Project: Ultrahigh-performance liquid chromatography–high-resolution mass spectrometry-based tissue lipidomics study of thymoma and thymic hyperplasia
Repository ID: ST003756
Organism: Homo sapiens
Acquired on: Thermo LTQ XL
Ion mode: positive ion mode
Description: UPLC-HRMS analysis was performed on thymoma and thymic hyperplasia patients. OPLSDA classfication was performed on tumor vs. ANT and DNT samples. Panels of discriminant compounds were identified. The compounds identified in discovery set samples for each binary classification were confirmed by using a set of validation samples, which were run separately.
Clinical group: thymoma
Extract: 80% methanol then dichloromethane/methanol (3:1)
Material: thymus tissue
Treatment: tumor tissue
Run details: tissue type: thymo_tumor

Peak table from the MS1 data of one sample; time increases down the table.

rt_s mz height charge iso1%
985 273.493 9.9e3 - -
985 175.163 6.6e3 - -
985 618.195 4.5e3 - -
986 133.817 7.1e4 - -
986 1068.345 3.4e4 1 99
986 917.696 1.6e4 1 70
986 1096.378 6.2e3 1 93
986 892.685 5.7e3 - -
986 429.303 5.6e3 - -
986 224.195 4.7e3 - -
986 785.783 4.4e3 - -
986 632.631 4.3e3 - -
987 102.757 6.1e4 - -
987 754.690 5.9e4 1 46
987 901.722 4.7e4 1 42
987 875.706 3.0e4 1 63
987 974.813 1.7e4 1 74
987 794.810 5.9e3 - -
987 894.817 5.0e3 - -
988 946.783 4.9e4 1 55
988 888.763 1.2e4 1 77
988 897.808 1.1e4 1 85
988 914.777 9.7e3 1 52
988 871.791 8.1e3 - -
988 908.766 7.7e3 1 51
988 897.821 6.4e3 - -
988 102.127 5.8e3 - -
989 891.680 1.2e4 - -
989 1110.863 8.2e3 1 73
989 898.826 6.7e3 - -
989 952.830 6.1e3 1 87
989 1060.849 5.6e3 - -
989 942.808 5.5e3 1 59
989 102.091 6.7e4 - -
989 811.677 5.5e3 - -
989 894.810 5.4e3 - -
989 823.819 4.2e3 - -
990 804.777 1.9e4 1 49
990 196.815 1.2e4 - -
990 778.762 1.1e4 1 38
990 849.835 9.8e3 1 58
990 144.065 6.3e3 - -
990 784.727 4.1e3 - -
991 198.708 6.9e3 - -
991 837.691 6.8e3 - -
991 785.660 5.8e3 1 65
992 205.085 1.6e4 - -
992 889.722 4.5e3 - -
993 1140.932 8.2e3 1 75
994 948.798 7.6e4 1 57
994 976.829 2.7e4 1 64
994 863.707 7.3e3 - -
994 1166.950 5.6e3 1 102
994 934.783 4.6e3 - -
994 838.694 4.2e3 - -
995 102.533 3.3e4 - -
995 102.645 1.7e4 - -
995 927.737 1.1e4 1 59
995 938.815 4.3e3 - -
996 158.964 5.6e3 - -
997 141.931 2.6e4 - -
997 1143.367 1.9e4 1 94
997 1117.884 1.9e4 1 85
997 141.819 1.5e4 - -
997 1142.363 1.4e4 - -
997 799.677 1.2e4 1 53
997 841.668 9.2e3 - -
997 307.054 4.7e3 - -
998 825.692 2.4e4 1 61
998 924.775 1.2e4 - -
1000 867.682 1.3e4 - -
1000 211.942 6.4e3 - -
1000 842.668 4.7e3 - -
1001 851.708 3.4e4 1 62
1001 198.709 1.8e4 - -
1001 898.870 1.7e4 1 70
1001 898.856 1.5e4 - -
1001 211.691 1.1e4 - -
1001 873.023 6.5e3 - -
1001 196.736 6.0e3 - -
1001 196.896 5.6e3 - -
1001 205.187 5.3e3 - -
1002 196.816 3.1e4 - -
1002 429.289 1.3e4 - -
1002 873.635 1.2e4 - -
1002 965.895 1.0e4 - -
1002 618.172 9.4e3 - -
1002 926.786 8.5e3 - -
1002 460.268 6.7e3 - -
1002 187.126 6.3e3 - -
1002 575.467 6.2e3 - -
1002 937.800 5.7e3 - -
1003 846.726 3.9e4 1 42
1003 893.696 3.4e4 - -
1003 904.740 3.3e4 1 28
1003 218.195 2.2e4 2 24
1003 198.706 2.2e4 - -
1003 224.699 1.6e4 2 38
1003 218.446 1.2e4 - -
1003 900.885 1.2e4 - -
1003 881.755 7.2e3 - -
1003 1093.886 7.2e3 - -
1003 315.397 6.9e3 - -
1003 942.809 6.8e3 - -
1003 1142.250 5.8e3 - -
1003 752.748 5.6e3 - -
1003 856.745 5.4e3 - -
1003 173.201 5.2e3 - -
1003 190.796 5.0e3 - -
1004 103.092 5.1e4 - -
1004 910.781 3.2e4 1 54
1004 875.807 2.8e4 - -
1004 900.763 2.6e4 1 34
1004 919.711 2.3e4 1 58
1004 913.788 1.4e4 - -
1004 873.875 1.0e4 - -
1004 212.149 9.7e3 - -
1004 956.862 9.4e3 - -
1004 950.794 9.1e3 - -
1004 224.950 8.9e3 - -
1004 890.777 8.2e3 - -
1004 921.828 6.8e3 - -
1004 241.476 6.6e3 - -
1004 198.697 6.0e3 - -
1004 868.689 5.9e3 - -
1005 877.722 7.6e4 1 60
1005 196.820 2.9e4 - -
1005 784.728 1.8e4 - -
1005 198.711 1.7e4 - -
1005 388.392 1.1e4 - -
1005 899.865 8.4e3 - -
1006 903.736 4.8e4 - -
1006 273.493 1.9e4 - -
1006 894.699 1.4e4 - -
1006 916.792 9.7e3 - -
1006 198.702 7.9e3 - -
1006 114.065 5.7e3 - -
1006 360.361 5.7e3 - -
1006 162.148 4.2e3 - -
1008 198.715 7.2e3 - -
1008 811.739 6.8e3 - -
1008 921.718 5.7e3 - -
1008 294.982 5.3e3 - -
1008 838.774 1.7e4 1 21
1009 891.737 1.4e4 1 58
1009 813.695 8.7e3 - -
1010 865.723 2.2e4 1 61
1010 881.695 1.0e4 1 45
1010 936.797 9.1e3 - -
1010 812.760 8.1e3 - -
1010 836.788 7.6e3 - -
1010 907.711 7.3e3 - -
1010 855.682 5.5e3 - -
1010 158.964 5.0e3 - -
1011 978.845 3.0e4 1 55
1011 101.648 1.6e4 - -
1011 839.707 1.5e4 1 49
1011 929.752 9.7e3 1 53
1011 708.508 7.8e3 1 45
1011 834.803 6.1e3 - -
1011 837.752 5.3e3 - -
1011 228.989 4.6e3 - -
1011 128.070 4.3e3 - -
1012 912.799 6.8e4 1 52
1012 102.757 4.4e4 - -
1012 324.216 3.9e4 1 18
1012 102.869 2.5e4 - -
1012 940.829 2.0e4 1 54
1012 437.343 7.8e3 - -
1012 141.113 6.7e3 - -
1012 105.871 6.4e3 - -
1012 945.726 4.6e3 - -
1013 852.801 7.4e3 - -
1014 825.773 2.8e4 - -
1014 151.096 4.7e3 - -
1015 100.202 6.7e4 - -
1015 938.813 1.2e4 - -
1015 502.314 6.4e3 - -
1015 158.081 4.2e3 - -
1016 853.724 3.7e4 - -
1017 100.426 7.6e4 - -
1017 848.831 2.0e4 - -
1018 875.036 1.5e4 - -
1018 939.816 1.0e4 - -
1019 901.837 5.7e4 1 60
1019 283.741 4.0e4 - -
1019 849.748 3.7e4 1 35
1019 875.696 3.4e4 - -
1019 877.773 2.7e4 - -
1019 849.805 2.6e4 1 49
1019 901.718 2.4e4 1 57
1019 901.886 2.2e4 - -
1019 794.803 2.1e4 - -
1019 904.798 2.0e4 - -
1019 915.810 1.7e4 - -
1019 212.195 1.6e4 - -
1019 875.614 1.3e4 3 108
1019 221.915 1.2e4 - -
1019 874.482 1.1e4 2 168
1019 212.446 9.4e3 - -
1019 215.410 7.7e3 - -
1020 218.699 4.3e4 2 23
1020 198.704 3.2e4 - -
1020 225.203 2.8e4 2 31
1020 852.778 2.5e4 - -
1020 218.950 2.4e4 - -
1020 429.297 1.9e4 - -
1020 875.626 1.9e4 - -
1020 921.727 1.8e4 - -
1020 225.453 1.7e4 - -
1020 965.914 1.5e4 - -
1020 883.772 1.3e4 1 53
1020 827.709 1.3e4 1 78
1020 918.806 1.1e4 - -
1020 218.824 9.8e3 - -
1020 857.759 9.0e3 - -
1020 190.800 7.2e3 - -
1021 875.874 4.3e4 1 34
1021 875.662 3.6e4 - -
1021 902.781 3.4e4 1 42
1021 273.493 3.3e4 - -
1021 895.712 3.2e4 1 81
1021 875.916 2.5e4 - -
1021 956.860 1.8e4 - -
1021 198.700 1.8e4 - -
1021 848.655 1.8e4 - -
1021 618.186 1.6e4 - -
1021 848.880 1.6e4 - -
1021 901.690 1.6e4 - -
1021 838.788 1.5e4 - -
1021 241.481 1.4e4 - -
1021 869.699 1.3e4 1 68
1021 875.149 1.1e4 2 120
1021 196.736 1.0e4 - -
1021 196.896 1.0e4 - -
1021 875.129 9.9e3 - -
1021 315.403 9.8e3 - -
1021 318.299 7.5e3 - -
1021 104.114 7.3e3 - -
1021 187.126 5.9e3 - -
1022 102.091 6.9e4 - -
1022 196.816 5.2e4 - -
1022 848.740 4.6e4 - -
1022 198.710 1.9e4 - -
1022 957.864 1.8e4 1 95
1022 848.711 1.7e4 - -
1022 903.854 1.3e4 - -
1022 218.138 1.2e4 - -
1022 601.487 1.1e4 - -
1022 856.774 1.1e4 - -
1022 198.696 8.9e3 - -
1022 905.751 5.0e4 1 67
1022 103.316 3.6e4 - -
1022 854.727 2.1e4 - -
1022 922.729 1.3e4 - -
1023 198.702 1.5e4 - -
1023 839.773 1.4e4 - -
1023 601.478 7.8e3 - -
1023 807.725 7.0e3 - -
1023 265.195 6.9e3 - -
1024 141.113 9.3e3 - -
1024 113.070 8.2e3 - -
1024 133.104 5.8e3 - -
1024 228.989 5.3e3 - -
1025 102.981 2.6e4 - -
1025 862.828 1.7e4 - -
1025 836.796 1.3e4 - -
1025 862.753 1.2e4 1 47
1025 888.844 1.1e4 - -
1025 196.812 1.1e4 - -
1025 978.847 9.1e3 1 68
1025 857.698 5.7e3 - -
1025 116.106 4.9e3 - -
1026 889.778 8.3e3 - -
1026 708.509 8.3e3 - -
1026 103.092 6.7e3 - -
1026 906.256 6.2e3 - -
1026 867.808 5.8e3 - -
1026 114.066 5.5e3 - -
1026 338.340 5.0e3 - -
1027 942.845 3.9e4 1 72
1027 101.872 3.1e4 - -
1027 867.738 3.0e4 1 49
1027 980.860 2.4e4 1 59
1027 893.753 2.1e4 1 78
1027 841.724 1.2e4 1 71
1027 883.713 1.2e4 - -
1027 171.185 7.7e3 - -
1027 136.061 6.4e3 - -
1027 378.999 6.1e3 - -
1027 215.699 4.8e3 - -
1028 101.983 1.3e4 - -
1028 909.726 9.5e3 1 60
1029 862.818 1.2e4 - -
1029 890.839 1.1e4 - -
1029 888.762 1.0e4 - -
1029 437.344 9.4e3 - -
1029 874.745 7.1e3 - -
1029 870.751 5.6e3 - -
1029 844.736 4.5e3 - -
1030 766.691 5.8e3 - -
1030 158.964 5.5e3 - -
1030 845.696 5.1e3 - -
1031 324.216 4.5e4 1 18
1031 829.724 1.3e4 1 58
1031 940.826 9.4e3 - -
1031 267.982 6.9e3 - -
1035 103.540 4.6e4 - -
1035 103.205 2.3e4 - -
1035 859.770 1.3e4 - -
1035 100.761 1.2e4 - -
1035 954.822 7.0e3 - -
1035 300.202 6.1e3 - -
1035 524.652 4.7e3 - -
1035 877.862 3.4e4 - -
1035 225.707 2.3e4 2 39
1035 219.454 1.8e4 - -
1035 877.045 1.4e4 - -
1035 959.880 1.4e4 1 79
1035 225.957 1.4e4 - -
1035 222.419 9.3e3 - -
1035 219.328 9.2e3 - -
1035 871.716 8.5e3 - -
1036 907.767 5.1e4 1 75
1036 196.817 4.3e4 - -
1036 219.203 3.6e4 2 20
1036 855.740 3.1e4 1 70
1036 273.493 2.9e4 - -
1036 198.706 2.5e4 - -
1036 905.805 2.1e4 1 70
1036 854.796 1.9e4 - -
1036 794.815 1.7e4 - -
1036 429.276 1.5e4 - -
1036 877.143 1.5e4 - -
1036 198.712 1.4e4 - -
1036 877.097 1.3e4 - -
1036 196.898 1.1e4 - -
1036 241.469 9.4e3 - -
1036 685.202 9.4e3 - -
1036 196.738 8.8e3 - -
1036 877.190 8.7e3 - -
1036 315.387 8.1e3 - -
1036 946.840 8.1e3 - -
1036 841.760 6.4e3 - -
1036 190.790 6.2e3 - -
1036 577.436 5.8e3 - -
1037 876.717 5.5e4 1 63
1037 876.881 5.0e4 1 64
1037 196.819 4.3e4 - -
1037 876.925 3.7e4 - -
1037 902.898 3.2e4 - -
1037 902.748 2.4e4 - -
1037 876.650 2.1e4 3 84
1037 903.733 2.0e4 1 68
1037 198.709 1.7e4 - -
1037 877.913 1.7e4 - -
1037 924.746 1.5e4 - -
1037 603.485 1.3e4 - -
1037 965.868 1.2e4 - -
1037 603.499 1.2e4 1 58
1037 212.699 1.2e4 - -
1037 577.482 7.6e3 - -
1037 920.822 7.2e3 - -
1038 956.860 4.1e4 1 77
1038 283.741 3.4e4 - -
1038 897.728 3.2e4 1 71
1038 904.783 2.9e4 1 44
1038 198.701 1.9e4 - -
1038 908.841 1.5e4 - -
1038 885.784 1.2e4 - -
1038 603.476 8.9e3 - -
1038 162.148 7.4e3 - -
1039 502.291 1.3e4 - -
1039 832.775 8.9e3 - -
1039 198.698 7.8e3 - -
1039 897.772 5.9e3 - -
1040 923.741 2.1e4 - -
1040 858.790 1.9e4 1 43
1041 892.853 1.3e4 - -
1041 829.723 7.5e3 - -
1041 302.305 5.3e3 - -
1042 890.859 8.6e3 - -
1042 860.804 8.0e3 - -
1043 954.846 3.8e4 1 64
1043 784.751 7.8e3 - -
1043 841.791 5.7e3 - -
1043 982.875 5.6e3 1 76
1043 886.820 4.7e3 - -
1043 843.739 4.2e3 - -
1044 944.860 5.7e4 1 53
1044 102.096 3.1e4 - -
1044 895.769 2.0e4 1 63
1044 102.207 1.3e4 - -
1044 869.755 1.3e4 1 73
1044 101.872 1.3e4 - -
1044 834.789 1.2e4 - -
1044 912.745 5.5e3 - -
1044 809.776 4.4e3 - -
1045 861.810 7.2e3 1 57
1046 942.844 8.3e3 1 65
